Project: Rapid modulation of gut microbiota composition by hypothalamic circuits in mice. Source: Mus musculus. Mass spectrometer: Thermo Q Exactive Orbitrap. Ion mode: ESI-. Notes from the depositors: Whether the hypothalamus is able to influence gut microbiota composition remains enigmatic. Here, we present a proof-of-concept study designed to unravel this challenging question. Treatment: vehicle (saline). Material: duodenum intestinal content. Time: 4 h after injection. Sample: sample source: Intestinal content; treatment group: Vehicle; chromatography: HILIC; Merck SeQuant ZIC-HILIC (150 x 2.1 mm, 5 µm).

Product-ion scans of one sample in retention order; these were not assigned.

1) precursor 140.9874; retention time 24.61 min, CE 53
54.027|77
60.011|71
114.898|100
138.110|81

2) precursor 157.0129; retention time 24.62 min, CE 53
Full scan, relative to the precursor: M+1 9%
50.048|34
54.101|39
71.815|39
89.025|100

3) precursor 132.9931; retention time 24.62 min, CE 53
68.996|100
77.224|12
96.486|14
100.834|13
112.987|15

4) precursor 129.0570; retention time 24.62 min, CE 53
55.127|12
68.384|10
79.752|13
80.325|12
84.944|100

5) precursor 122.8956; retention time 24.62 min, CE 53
77.109|100
105.052|92
113.121|93
118.933|87

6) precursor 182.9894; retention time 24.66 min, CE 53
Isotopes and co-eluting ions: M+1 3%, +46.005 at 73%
68.996|100
112.987|26

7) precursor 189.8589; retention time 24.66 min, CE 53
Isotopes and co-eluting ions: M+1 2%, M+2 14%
61.988|100
143.867|60
161.877|42
189.859|8

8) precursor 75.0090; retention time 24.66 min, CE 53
53.917|7
57.430|8
70.427|8
70.452|8
75.009|100

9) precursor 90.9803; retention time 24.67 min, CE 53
50.188|80
50.505|77
57.732|82
59.037|86
72.886|100

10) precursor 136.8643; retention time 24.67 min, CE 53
69.973|31
78.057|32
92.921|41
136.864|100

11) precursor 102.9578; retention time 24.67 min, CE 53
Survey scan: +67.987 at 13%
50.495|76
57.347|71
61.989|78
79.166|81
86.692|82
87.858|86
91.990|100
99.678|86

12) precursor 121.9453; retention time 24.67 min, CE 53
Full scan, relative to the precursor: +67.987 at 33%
61.988|100
89.107|13
94.031|30

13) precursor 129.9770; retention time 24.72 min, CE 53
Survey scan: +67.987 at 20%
55.011|2
61.988|100
62.044|2
91.992|3

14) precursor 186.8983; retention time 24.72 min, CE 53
61.988|100
69.896|4
101.874|4
122.896|53

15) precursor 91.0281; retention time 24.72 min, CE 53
68.078|95
74.590|100

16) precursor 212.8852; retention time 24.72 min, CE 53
61.988|77
76.912|7
91.988|9
91.993|12
120.900|100
126.993|9
184.902|10

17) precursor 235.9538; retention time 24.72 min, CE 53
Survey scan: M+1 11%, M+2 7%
59.916|8
61.988|100
67.029|7
147.862|9

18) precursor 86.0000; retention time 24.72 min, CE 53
56.907|32
60.985|27
75.042|32
86.000|100

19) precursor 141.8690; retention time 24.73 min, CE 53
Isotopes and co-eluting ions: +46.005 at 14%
54.660|62
70.004|62
91.990|94
102.517|77
103.308|89
141.869|100

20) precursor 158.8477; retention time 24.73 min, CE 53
65.055|87
91.993|89
119.063|88
158.848|100

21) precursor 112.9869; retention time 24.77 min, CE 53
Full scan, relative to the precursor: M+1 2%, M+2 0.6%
68.996|100
112.987|3

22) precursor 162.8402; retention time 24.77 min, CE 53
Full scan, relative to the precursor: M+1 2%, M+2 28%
61.988|21
72.895|4
77.918|3
91.990|6
104.004|4
162.840|100

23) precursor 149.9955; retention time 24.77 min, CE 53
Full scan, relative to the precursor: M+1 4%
51.801|67
52.111|70
56.462|69
63.175|70
81.110|65
91.992|100
101.650|74
111.406|74
118.641|82
147.427|79

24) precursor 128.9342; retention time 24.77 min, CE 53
79.045|16
81.994|16
84.944|100
120.137|13

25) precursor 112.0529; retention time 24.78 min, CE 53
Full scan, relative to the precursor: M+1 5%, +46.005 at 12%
52.019|5
52.343|5
56.571|5
72.742|5
74.683|5
91.991|10
92.723|5
112.053|100

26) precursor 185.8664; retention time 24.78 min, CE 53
57.976|10
61.988|100
128.047|8
139.874|61
153.048|8
157.884|38

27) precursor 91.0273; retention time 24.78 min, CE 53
54.397|94
79.580|93
81.570|100

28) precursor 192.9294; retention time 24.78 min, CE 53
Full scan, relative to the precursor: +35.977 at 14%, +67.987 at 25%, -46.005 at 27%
89.926|73
90.935|100
91.990|57
139.992|58

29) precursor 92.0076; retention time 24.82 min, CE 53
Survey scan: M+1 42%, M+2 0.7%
59.161|85
61.542|79
62.472|83
65.785|77
66.756|100
78.352|82
82.472|85
86.845|95

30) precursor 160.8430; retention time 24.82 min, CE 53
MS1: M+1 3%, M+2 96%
52.990|3
91.990|4
95.963|4
150.088|3
160.843|100

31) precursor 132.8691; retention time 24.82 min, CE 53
68.996|60
91.992|16
112.988|15
132.869|100

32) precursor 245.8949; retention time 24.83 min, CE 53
61.988|100

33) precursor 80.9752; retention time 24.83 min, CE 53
58.920|96
73.318|100

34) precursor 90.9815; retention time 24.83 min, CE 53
59.588|87
69.410|100
81.470|100

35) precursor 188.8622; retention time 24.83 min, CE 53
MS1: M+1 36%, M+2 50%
55.073|6
61.988|100
91.990|12
98.862|8
121.164|9
124.893|28
142.870|18
160.881|14

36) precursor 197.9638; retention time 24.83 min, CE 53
61.988|100
68.996|10
74.029|4
129.146|5

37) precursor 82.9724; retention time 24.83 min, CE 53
56.356|90
60.256|95
71.595|100

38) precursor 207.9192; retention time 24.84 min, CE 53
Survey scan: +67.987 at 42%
61.988|100
89.965|15
91.988|12
91.993|20

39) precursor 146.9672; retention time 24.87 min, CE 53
61.988|100

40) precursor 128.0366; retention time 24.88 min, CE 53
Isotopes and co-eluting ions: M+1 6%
56.673|10
66.097|8
82.947|10
128.037|100

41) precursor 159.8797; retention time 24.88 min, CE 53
61.988|96
66.939|10
103.997|12
141.869|100
159.880|68

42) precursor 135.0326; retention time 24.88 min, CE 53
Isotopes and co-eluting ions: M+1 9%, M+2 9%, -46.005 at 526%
64.884|6
65.015|51
66.010|21
68.072|6
80.897|6
89.025|23
91.989|11
92.026|100
135.033|53

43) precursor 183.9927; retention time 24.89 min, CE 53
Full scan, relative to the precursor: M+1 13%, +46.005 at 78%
53.982|6
57.976|22
68.996|100
69.999|52
112.987|11
113.990|25
142.112|7

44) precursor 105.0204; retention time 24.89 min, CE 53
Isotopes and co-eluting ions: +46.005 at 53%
59.014|100
81.823|10
82.190|10
86.395|10
88.644|11
91.991|18

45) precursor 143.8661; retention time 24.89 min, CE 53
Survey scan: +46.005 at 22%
58.056|74
90.307|84
98.772|100

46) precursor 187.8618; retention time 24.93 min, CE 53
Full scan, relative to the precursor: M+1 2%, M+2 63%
61.988|100
141.869|65
159.880|44
187.862|7

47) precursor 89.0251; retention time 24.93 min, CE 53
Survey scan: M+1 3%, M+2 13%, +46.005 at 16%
71.014|3
89.025|100

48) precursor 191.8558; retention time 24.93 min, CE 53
61.988|100
63.993|4
91.993|6
106.949|4
145.864|62
163.874|33
180.173|4
191.856|5

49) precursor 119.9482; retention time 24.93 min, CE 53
61.988|100
85.880|3
91.990|5
96.117|4

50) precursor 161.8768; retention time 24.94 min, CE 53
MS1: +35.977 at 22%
60.969|15
61.988|21
86.091|18
91.990|22
111.050|20
143.867|100
161.877|70

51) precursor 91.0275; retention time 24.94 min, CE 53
68.132|100

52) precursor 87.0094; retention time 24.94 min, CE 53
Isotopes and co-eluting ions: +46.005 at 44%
58.803|45
58.856|43
59.233|53
59.453|43
61.923|45
68.052|45
73.750|46
77.674|52
87.010|100

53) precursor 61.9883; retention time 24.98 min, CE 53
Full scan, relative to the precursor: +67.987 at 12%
61.988|100

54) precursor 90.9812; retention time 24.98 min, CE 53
72.506|92
76.096|100
79.224|96

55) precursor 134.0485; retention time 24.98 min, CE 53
66.112|22
67.285|16
72.848|16
76.341|16
77.530|16
78.731|17
82.135|18
107.038|39
134.048|100

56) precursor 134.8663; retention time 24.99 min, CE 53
65.015|40
66.010|17
89.025|25
92.026|100
93.011|8
116.990|9
134.867|87

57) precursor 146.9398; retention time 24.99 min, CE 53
61.988|100

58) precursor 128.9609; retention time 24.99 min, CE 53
52.798|9
58.409|9
59.247|10
66.230|9
84.944|100
87.597|11
91.992|21

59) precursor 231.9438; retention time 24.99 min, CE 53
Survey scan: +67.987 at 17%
60.066|6
61.988|100
84.971|6
91.990|8
99.927|8
100.955|8

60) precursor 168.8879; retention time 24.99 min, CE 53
51.388|29
61.988|56
64.304|28
122.895|100
124.474|35

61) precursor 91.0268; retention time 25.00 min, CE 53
61.221|98
66.308|98
70.509|96
72.993|90
76.541|85
79.748|100
80.658|86

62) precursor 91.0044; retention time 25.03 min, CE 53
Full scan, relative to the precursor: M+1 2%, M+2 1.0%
50.071|86
56.975|100

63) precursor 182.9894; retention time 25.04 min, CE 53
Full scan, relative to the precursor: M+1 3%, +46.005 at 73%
68.996|100
112.987|27

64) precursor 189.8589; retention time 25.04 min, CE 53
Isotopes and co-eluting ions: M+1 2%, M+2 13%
61.988|100
143.866|69
161.877|44
189.859|7

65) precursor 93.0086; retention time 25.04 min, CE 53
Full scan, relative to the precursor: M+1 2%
56.315|46
65.015|60
93.010|100

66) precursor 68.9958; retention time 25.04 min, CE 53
53.755|100

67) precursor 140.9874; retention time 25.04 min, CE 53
57.296|74
61.142|75
62.616|79
66.898|84
83.797|100
84.484|80

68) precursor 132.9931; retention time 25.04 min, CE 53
53.014|15
68.996|100
79.039|18
115.005|34

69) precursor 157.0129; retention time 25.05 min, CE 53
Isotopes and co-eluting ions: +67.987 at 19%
89.025|100
91.991|28
110.905|28
139.904|25

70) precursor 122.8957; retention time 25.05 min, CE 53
55.600|60
62.426|71
63.671|55
68.468|63
83.859|70
91.991|100
122.896|77

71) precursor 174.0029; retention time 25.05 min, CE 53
54.725|8
61.180|7
61.259|7
61.988|100
62.124|7
73.842|7
79.228|7
86.693|10
87.370|8
91.992|12

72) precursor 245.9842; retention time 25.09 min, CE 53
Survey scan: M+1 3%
61.988|100

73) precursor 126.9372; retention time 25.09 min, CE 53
82.947|100
91.990|14

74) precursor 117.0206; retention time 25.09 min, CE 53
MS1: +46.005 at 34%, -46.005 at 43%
73.030|100
99.927|54
117.020|27

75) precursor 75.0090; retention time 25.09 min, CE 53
52.513|11
62.235|9
66.582|10
67.897|10
70.891|10
75.009|100

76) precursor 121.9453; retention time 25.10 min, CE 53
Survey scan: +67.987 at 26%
50.490|10
55.453|8
59.874|8
60.173|11
61.988|100
66.035|13
70.667|10
95.427|9

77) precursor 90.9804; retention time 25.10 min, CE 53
69.949|100

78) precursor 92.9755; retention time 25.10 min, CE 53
50.629|64
57.078|100
61.641|81
61.899|81
69.330|75

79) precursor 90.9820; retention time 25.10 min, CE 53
51.977|74
59.985|82
82.008|100
87.128|77

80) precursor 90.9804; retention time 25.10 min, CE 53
56.981|77
59.196|77
63.248|88
66.379|82
68.389|100
86.062|77

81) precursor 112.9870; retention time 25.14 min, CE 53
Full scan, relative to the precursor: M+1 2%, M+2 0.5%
68.996|100
112.987|2

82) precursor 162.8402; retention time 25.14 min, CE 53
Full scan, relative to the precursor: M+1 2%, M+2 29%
56.658|3
61.988|20
145.219|3
162.840|100

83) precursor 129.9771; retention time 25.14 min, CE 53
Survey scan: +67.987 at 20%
61.988|100

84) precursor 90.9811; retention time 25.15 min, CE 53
51.760|86
69.713|99
69.758|88
74.523|94
75.446|100

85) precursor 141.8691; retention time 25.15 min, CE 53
50.959|48
57.545|49
59.697|60
69.764|58
71.481|52
91.992|100
101.700|60
103.368|53
118.745|65
133.654|64

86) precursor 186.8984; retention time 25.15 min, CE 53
61.988|100
91.992|7
122.896|46
186.899|10

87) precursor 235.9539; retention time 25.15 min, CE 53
61.988|100
90.882|5
91.988|6
195.121|7

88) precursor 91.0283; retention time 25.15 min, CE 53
58.713|90
76.772|82
88.624|100

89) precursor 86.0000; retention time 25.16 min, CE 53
53.368|22
56.706|21
62.237|26
65.807|24
68.482|25
70.599|23
71.867|26
76.586|22
76.591|22
86.000|100

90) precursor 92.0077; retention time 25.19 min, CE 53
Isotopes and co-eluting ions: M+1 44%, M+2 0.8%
52.497|89
55.371|96
66.373|91
70.265|100
75.227|92

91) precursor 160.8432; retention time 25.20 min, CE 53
91.991|5
94.031|3
149.880|3
160.843|100

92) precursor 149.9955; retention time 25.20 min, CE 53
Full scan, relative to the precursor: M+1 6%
54.529|57
59.649|54
65.515|61
73.244|62
75.585|62
81.692|57
86.738|83
91.990|75
93.761|64
149.996|100

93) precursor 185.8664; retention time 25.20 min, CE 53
57.976|9
61.988|100
78.087|7
91.990|10
139.874|65
157.885|31

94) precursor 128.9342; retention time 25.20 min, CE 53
50.626|9
57.507|10
59.190|12
60.288|12
73.102|10
84.290|11
84.649|11
84.944|100
92.423|13
108.888|11

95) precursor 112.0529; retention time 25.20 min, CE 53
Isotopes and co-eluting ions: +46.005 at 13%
53.878|7
68.996|12
77.588|8
86.713|9
112.053|100

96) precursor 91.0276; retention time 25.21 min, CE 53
80.604|100

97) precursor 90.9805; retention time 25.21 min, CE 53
51.876|80
87.620|100

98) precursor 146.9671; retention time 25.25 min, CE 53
61.988|100

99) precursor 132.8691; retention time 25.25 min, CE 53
62.238|10
68.996|61
83.230|9
105.409|9
128.727|10
132.869|100

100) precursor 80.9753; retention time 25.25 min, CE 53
57.239|83
57.706|90
68.002|100
